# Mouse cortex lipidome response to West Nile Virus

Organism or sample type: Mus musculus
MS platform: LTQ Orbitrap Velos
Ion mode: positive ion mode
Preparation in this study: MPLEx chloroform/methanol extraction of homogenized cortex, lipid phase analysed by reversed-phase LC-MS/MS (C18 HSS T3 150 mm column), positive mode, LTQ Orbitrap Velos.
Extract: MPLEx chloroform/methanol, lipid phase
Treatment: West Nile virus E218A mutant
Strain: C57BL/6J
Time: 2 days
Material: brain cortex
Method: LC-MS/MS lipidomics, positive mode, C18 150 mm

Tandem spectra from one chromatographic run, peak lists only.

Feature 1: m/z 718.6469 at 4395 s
m/z 333.2753: 13%, 368.2331: 17%, 453.4600: 21%, 579.5692: 40%, 646.2885: 13%, 664.9141: 34%, 674.7748: 56%, 676.7068: 13%, 699.9070: 21%, 700.9771: 100%

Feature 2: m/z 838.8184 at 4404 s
m/z 184.0659: 73%, 537.8269: 21%, 565.5585: 31%, 653.6201: 100%, 658.6976: 21%, 740.6063: 17%, 779.0364: 20%, 779.7509: 60%, 791.8269: 21%, 820.8660: 39%

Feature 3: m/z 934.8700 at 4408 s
m/z 551.6380: 15%, 577.5518: 47%, 579.7206: 18%, 605.6044: 54%, 607.6979: 29%, 633.6747: 91%, 635.6703: 100%, 661.6964: 90%, 663.7495: 10%, 917.9740: 17%

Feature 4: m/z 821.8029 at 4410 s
m/z 162.8543: 37%, 184.0724: 100%, 417.2438: 36%, 451.1432: 38%, 457.4210: 41%, 497.9896: 36%, 692.3060: 37%, 702.5464: 43%

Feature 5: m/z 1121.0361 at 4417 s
m/z 473.3691: 18%, 793.7601: 15%, 885.2440: 18%, 991.2775: 20%, 1033.4973: 22%, 1089.2955: 16%, 1090.5503: 17%, 1093.5385: 15%, 1102.3427: 19%, 1103.2153: 100%

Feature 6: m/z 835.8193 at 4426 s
m/z 183.9975: 33%, 650.5240: 7%, 759.5482: 3%, 776.6766: 8%, 802.1176: 3%, 809.7310: 5%, 817.0602: 11%, 817.9977: 13%, 818.9067: 8%, 835.8252: 100%

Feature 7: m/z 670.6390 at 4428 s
m/z 361.3297: 38%, 385.3188: 38%, 415.2446: 40%, 514.8157: 68%, 536.4319: 35%, 574.3356: 36%, 596.4106: 53%, 642.4946: 41%, 648.8482: 25%, 652.7535: 100%

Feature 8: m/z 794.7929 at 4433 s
m/z 264.2766: 81%, 353.4299: 27%, 479.5669: 34%, 614.8922: 100%, 632.8626: 41%, 651.7203: 21%, 653.5882: 45%, 734.6083: 21%, 765.5748: 20%, 777.1228: 21%

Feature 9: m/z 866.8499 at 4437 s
m/z 683.7345: 29%, 684.4954: 17%, 686.6669: 15%, 736.8702: 14%, 766.6218: 17%, 782.9971: 11%, 806.7706: 31%, 807.5853: 100%, 808.6598: 23%, 848.8246: 35%

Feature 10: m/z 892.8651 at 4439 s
m/z 710.5095: 23%, 787.7943: 31%, 805.4304: 32%, 832.7345: 25%, 833.6589: 71%, 834.7097: 21%, 855.0012: 30%, 857.2482: 30%, 874.9801: 100%, 876.8898: 23%

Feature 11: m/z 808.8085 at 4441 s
m/z 367.4201: 51%, 368.4155: 51%, 395.4281: 59%, 396.3412: 53%, 451.5031: 80%, 452.5231: 100%, 479.4944: 55%, 480.5819: 92%, 629.8289: 50%, 791.8799: 54%

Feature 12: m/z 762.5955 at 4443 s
m/z 183.9760: 100%, 185.0534: 5%, 186.0937: 2%, 378.3384: 2%, 524.3680: 2%, 577.6178: 2%, 702.6990: 2%, 744.2626: 3%, 745.1012: 4%, 745.8108: 6%
